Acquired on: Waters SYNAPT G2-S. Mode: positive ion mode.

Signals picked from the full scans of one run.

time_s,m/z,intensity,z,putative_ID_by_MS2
166,209.080,1.5e4,-,
166,160.076,9.2e3,-,
166,176.071,8.8e3,-,
166,223.095,8.0e3,-,
166,467.158,6.4e3,-,
169,344.206,9.0e3,-,
169,421.146,6.1e3,-,
169,193.086,5.4e3,-,
169,151.076,4.9e3,-,
174,137.060,2.8e4,-,
174,167.071,1.3e4,-,
174,427.193,1.1e4,-,
174,249.073,1.1e4,-,
174,397.110,7.7e3,-,
174,179.070,7.5e3,-,
174,531.204,6.1e3,-,
174,221.079,5.0e3,-,
174,307.115,3.4e3,-,
174,140.069,3.2e3,-,
178,451.156,2.4e4,-,
178,399.125,1.3e4,-,
178,165.091,1.1e4,-,
178,227.126,8.8e3,-,
178,235.132,8.1e3,-,
178,316.211,8.0e3,-,
178,471.218,6.0e3,-,
178,207.065,5.7e3,-,
178,274.107,5.5e3,-,
178,251.126,4.6e3,-,
178,291.131,3.7e3,-,
181,451.193,1.7e4,-,
181,239.089,1.1e4,-,
181,217.159,9.4e3,-,
181,483.146,8.6e3,-,
181,147.045,4.4e3,-,
181,561.156,4.3e3,-,
181,149.060,4.0e3,-,
181,120.081,3.5e3,-,
181,119.050,3.3e3,-,
181,207.102,3.3e3,-,
186,165.055,9.5e3,-,
186,463.156,4.9e3,-,
186,399.165,4.4e3,-,
190,191.070,5.2e4,-,C11H11O3+
190,163.076,5.6e3,-,
190,332.152,3.2e3,-,
195,284.186,4.6e4,-,
195,225.110,1.4e4,-,
195,387.162,9.6e3,-,
195,330.229,4.3e3,-,
195,449.177,3.6e3,-,
198,219.102,1.2e4,-,C13H15O3+
198,130.066,8.3e3,-,
198,160.077,4.1e3,-,
198,279.121,3.4e3,-,
203,477.172,3.2e5,-,
203,165.091,2.0e5,-,C10H13O2+
203,301.141,8.7e4,-,
203,345.152,3.6e4,-,
203,137.097,1.9e4,-,
203,346.221,1.0e4,-,
203,277.105,5.1e3,-,
203,409.218,4.1e3,-,
203,109.102,4.0e3,-,
203,119.086,3.7e3,-,
203,394.196,3.5e3,-,
203,386.148,3.4e3,-,
203,263.128,3.2e3,-,
206,330.227,7.6e3,-,
206,332.243,7.0e3,-,
206,411.199,6.3e3,-,
206,269.135,5.5e3,-,
206,239.127,3.4e3,-,
210,221.079,1.2e4,-,
210,181.086,7.9e3,-,
210,462.232,7.0e3,1,
210,117.071,5.0e3,-,
210,135.081,4.4e3,-,
210,153.092,3.4e3,-,
210,450.176,3.3e3,-,
215,302.196,1.1e4,-,
215,354.191,6.7e3,-,
215,379.099,6.7e3,-,
215,151.076,3.9e3,-,
215,315.124,3.7e3,-,
218,347.073,3.1e4,-,
218,115.055,1.4e4,-,
218,199.021,1.0e4,-,
218,372.238,8.1e3,-,
218,231.136,5.4e3,-,
218,336.196,4.3e3,-,
218,267.120,3.6e3,-,
223,130.066,6.6e4,-,C9H8N+
223,383.131,5.7e4,1,
223,483.147,6.0e3,-,
223,173.079,4.4e3,-,
223,414.059,3.5e3,-,
231,131.050,9.8e3,-,
231,103.055,6.0e3,-,
235,273.076,2.0e4,-,
235,421.146,1.3e4,-,
235,471.089,8.5e3,-,
235,326.196,5.8e3,1,
235,447.162,4.0e3,-,
238,269.136,6.8e3,-,
243,275.126,7.0e3,1,
247,161.060,1.6e4,-,
247,333.130,7.1e3,-,
247,133.065,4.6e3,-,
247,265.105,3.5e3,-,
251,355.172,2.2e4,-,
251,227.059,1.7e4,-,
251,328.211,1.2e4,1,
251,239.139,1.1e4,-,
251,219.102,6.1e3,-,
251,431.132,4.5e3,-,
255,531.202,6.0e3,-,
255,473.198,4.4e3,-,
260,369.152,1.2e6,1,C16H26NaO8+
260,293.147,3.9e5,1,
260,271.165,1.3e5,-,
260,130.066,8.4e4,-,
260,311.149,8.2e4,1,
260,715.312,6.3e4,-,
260,385.121,2.5e4,-,
260,130.051,2.4e4,-,
260,135.118,2.3e4,1,
260,265.143,2.1e4,1,
260,477.172,1.8e4,-,
260,254.139,1.7e4,-,
260,107.086,1.6e4,-,
260,193.120,1.5e4,-,
260,400.081,1.5e4,-,
260,129.066,1.3e4,-,
260,153.128,1.3e4,-,
260,125.097,1.2e4,-,
260,247.133,1.1e4,-,
260,401.087,1.0e4,-,
260,275.127,9.6e3,-,
260,283.154,9.5e3,-,
260,165.091,9.4e3,-,
260,272.073,8.4e3,-,
260,203.109,6.9e3,-,
260,557.162,6.2e3,-,
260,118.066,5.3e3,-,
260,329.159,5.3e3,-,
260,249.149,4.6e3,-,
260,231.138,4.3e3,-,
260,257.118,3.7e3,-,
260,229.122,3.6e3,-,
263,429.173,8.8e4,1,
263,467.188,1.3e4,-,
263,315.129,7.0e3,-,
263,223.073,6.4e3,-,
263,267.121,4.7e3,-,
263,253.141,4.2e3,-,
263,149.133,4.1e3,-,
263,451.155,3.3e3,-,
267,336.196,4.9e3,-,
267,286.201,4.1e3,-,
272,193.062,3.5e4,-,
272,293.138,1.9e4,1,
272,391.133,1.9e4,1,
272,184.057,1.4e4,-,
272,328.212,9.0e3,-,
272,161.060,7.2e3,-,
272,172.976,4.9e3,-,
272,403.089,4.8e3,-,
272,310.086,4.4e3,1,
272,147.117,3.2e3,-,
280,285.185,1.4e4,-,C19H25O2+
280,479.116,6.6e3,-,
283,330.227,2.1e4,-,
283,411.162,4.4e3,1,
292,379.099,6.8e3,-,
292,219.102,6.3e3,-,
295,501.099,3.0e4,1,
295,537.230,2.7e4,1,
295,165.091,1.8e4,1,
295,392.128,5.8e3,1,
300,286.201,1.2e6,-,
300,303.086,7.6e4,1,
300,449.177,1.0e4,-,
300,325.068,7.8e3,-,
300,249.110,4.4e3,-,
303,450.175,5.4e4,-,C22H28NO9+
303,267.120,1.8e4,-,
308,113.964,5.9e3,-,
308,195.912,5.3e3,-,
308,190.934,4.5e3,-,
308,499.214,3.5e3,-,
312,407.166,7.3e3,-,
312,268.910,4.3e3,-,
312,429.171,3.6e3,-,
316,199.021,1.2e4,-,
316,496.232,1.1e4,-,
316,165.091,3.8e3,-,
320,297.167,7.0e3,1,
323,463.157,5.2e4,-,
323,151.076,1.6e4,-,
323,328.211,1.2e4,-,
323,137.988,7.2e3,1,
323,247.133,5.6e3,-,
323,223.094,4.1e3,-,
328,170.061,1.6e5,-,
328,115.055,6.8e3,-,
332,286.201,1.4e4,-,
332,401.178,4.2e3,-,
336,306.170,3.8e4,-,
336,371.167,1.4e4,-,
336,267.120,8.1e3,-,
348,369.151,1.2e4,1,
348,309.130,7.5e3,-,
348,372.238,4.8e3,-,
348,409.183,3.9e3,-,
352,288.217,1.7e4,-,
352,341.121,3.6e3,-,
352,311.146,3.3e3,-,
357,330.227,7.6e4,-,
357,450.175,3.6e4,-,
357,469.202,1.0e4,-,
357,374.253,6.0e3,-,
357,555.277,4.7e3,-,
357,295.205,4.1e3,-,
357,463.156,3.6e3,-,
360,477.172,2.7e5,1,
360,165.091,1.1e5,-,
360,279.158,1.7e4,-,
360,472.217,1.7e4,1,
360,137.097,1.1e4,-,
360,247.133,7.9e3,-,
360,229.123,7.3e3,-,
360,187.112,5.9e3,-,
360,201.128,5.4e3,-,
360,407.164,4.5e3,-,
360,551.244,3.9e3,-,
365,310.201,1.1e6,1,C17H28NO4+
365,251.128,2.5e4,1,
365,233.117,1.5e4,-,
365,412.283,1.5e4,-,
365,501.230,1.2e4,-,
365,430.294,1.1e4,-,
365,455.187,1.0e4,1,
365,332.183,8.6e3,-,
365,453.208,7.1e3,-,
365,308.185,7.0e3,-,
365,496.231,5.3e3,-,
365,385.147,5.1e3,-,
369,300.217,5.9e5,-,C16H30NO4+
369,312.216,3.3e5,1,C17H30NO4+
369,464.191,2.7e5,1,C23H30NO9+
369,145.065,6.7e4,-,
369,565.260,5.8e4,1,C27H42NaO11+
369,331.228,3.3e4,1,
369,563.245,3.2e4,-,
369,115.055,1.7e4,-,
369,163.076,1.6e4,-,
369,329.210,1.6e4,-,
369,271.206,8.9e3,-,
369,365.193,8.2e3,-,
369,507.257,8.2e3,-,
369,117.070,7.9e3,-,
369,349.236,7.2e3,-,
369,119.086,6.1e3,-,
369,291.118,5.3e3,-,
369,139.112,5.1e3,-,
369,263.126,4.3e3,-,
369,269.190,4.0e3,-,
369,499.213,3.2e3,-,
373,457.203,1.5e5,-,
373,274.144,1.9e4,1,
373,219.138,1.0e4,-,
373,455.224,8.6e3,1,
373,399.200,6.0e3,-,
373,479.186,4.6e3,-,
373,381.189,4.1e3,-,
377,437.179,4.1e4,-,
377,411.162,3.8e4,1,
377,297.167,1.9e4,1,
377,393.224,1.0e4,1,
377,235.131,9.1e3,-,
377,181.086,6.4e3,-,
377,281.172,6.3e3,-,
377,435.163,5.4e3,-,
377,121.102,4.3e3,-,
377,305.101,4.2e3,-,
377,149.096,4.2e3,-,
377,195.138,4.1e3,-,
377,221.154,3.5e3,-,
381,477.172,1.7e5,1,
381,165.091,8.9e4,-,
381,288.159,7.1e4,-,
381,365.120,5.2e4,1,
381,358.258,4.6e4,-,
381,261.148,1.3e4,1,
381,301.141,1.3e4,-,
381,279.158,1.2e4,-,
381,277.142,1.1e4,-,
381,259.133,1.0e4,-,
381,137.097,9.4e3,-,
381,490.263,8.7e3,-,
381,310.141,8.5e3,-,
381,493.167,8.3e3,-,
381,354.228,6.7e3,-,
381,189.089,5.7e3,-,
381,203.070,5.3e3,-,
381,231.138,4.3e3,-,
381,289.218,4.1e3,-,
381,285.182,3.9e3,-,
381,243.138,3.3e3,-,
386,201.055,9.8e4,-,
386,252.158,6.0e3,-,
386,495.219,5.8e3,-,
386,389.119,5.1e3,-,
386,143.050,4.8e3,-,
386,123.117,4.1e3,-,
386,172.976,3.7e3,-,
386,289.104,3.6e3,-,
386,289.141,3.5e3,-,
389,449.141,9.1e4,-,
389,305.172,7.4e4,-,
389,367.136,5.9e4,1,
389,344.243,3.1e4,-,
389,233.117,2.6e4,-,
389,205.122,2.1e4,-,
389,400.268,1.9e4,-,
389,336.216,1.9e4,-,
389,551.209,1.6e4,-,
389,247.169,1.4e4,-,
389,199.021,1.2e4,-,
389,287.200,1.1e4,-,
389,503.224,9.6e3,-,
389,375.177,9.1e3,-,
389,409.147,6.0e3,-,
389,187.148,4.6e3,-,
389,189.128,4.5e3,-,
389,335.185,4.3e3,-,
389,237.148,3.7e3,-,
389,229.158,3.6e3,-,
389,397.181,3.4e3,-,
389,363.179,3.3e3,-,
394,529.260,2.8e4,1,
394,413.178,1.2e4,-,
394,427.195,1.2e4,-,
394,273.110,1.1e4,-,
394,233.154,1.1e4,-,
394,505.239,1.0e4,-,
394,453.172,8.5e3,-,
394,135.117,6.2e3,-,
394,425.178,5.7e3,-,
394,253.195,5.3e3,-,
394,277.215,4.6e3,-,
394,449.178,4.5e3,-,
394,177.127,3.6e3,-,
398,356.243,4.2e4,1,
398,375.214,7.9e3,-,
398,377.229,7.8e3,-,
398,391.208,7.4e3,-,
398,553.261,7.1e3,-,
398,395.240,6.7e3,-,
398,411.197,5.9e3,-,
398,267.102,4.4e3,-,
398,367.209,3.6e3,-,
398,511.250,3.5e3,-,
398,337.162,3.1e3,-,
403,314.232,4.8e5,-,
403,539.281,3.7e4,-,
403,535.250,3.1e4,1,
403,430.294,2.0e4,1,
403,295.151,1.6e4,-,
403,342.173,1.5e4,-,
403,317.135,9.9e3,-,
403,476.190,9.5e3,-,
403,191.106,3.9e3,-,
403,105.070,3.5e3,-,
406,355.263,6.1e4,1,
406,338.232,4.7e4,-,
406,373.273,2.7e4,-,C24H37O3+
406,373.198,1.9e4,1,
406,439.193,1.5e4,1,
406,346.204,1.1e4,-,
406,451.193,7.0e3,-,
406,131.086,4.1e3,-,
406,163.149,3.9e3,-,
406,315.195,3.7e3,-,
406,227.181,3.4e3,-,
406,483.218,3.3e3,-,
406,263.163,3.3e3,-,
406,337.252,3.2e3,-,
410,358.258,1.5e6,1,
410,519.219,2.0e5,-,
410,165.091,9.5e4,1,
410,521.271,4.0e4,-,
410,253.141,2.7e4,1,
410,319.190,2.1e4,-,
410,229.125,2.1e4,-,
410,495.221,1.5e4,-,
410,301.179,1.4e4,-,
410,269.226,1.3e4,-,
410,321.167,1.2e4,-,
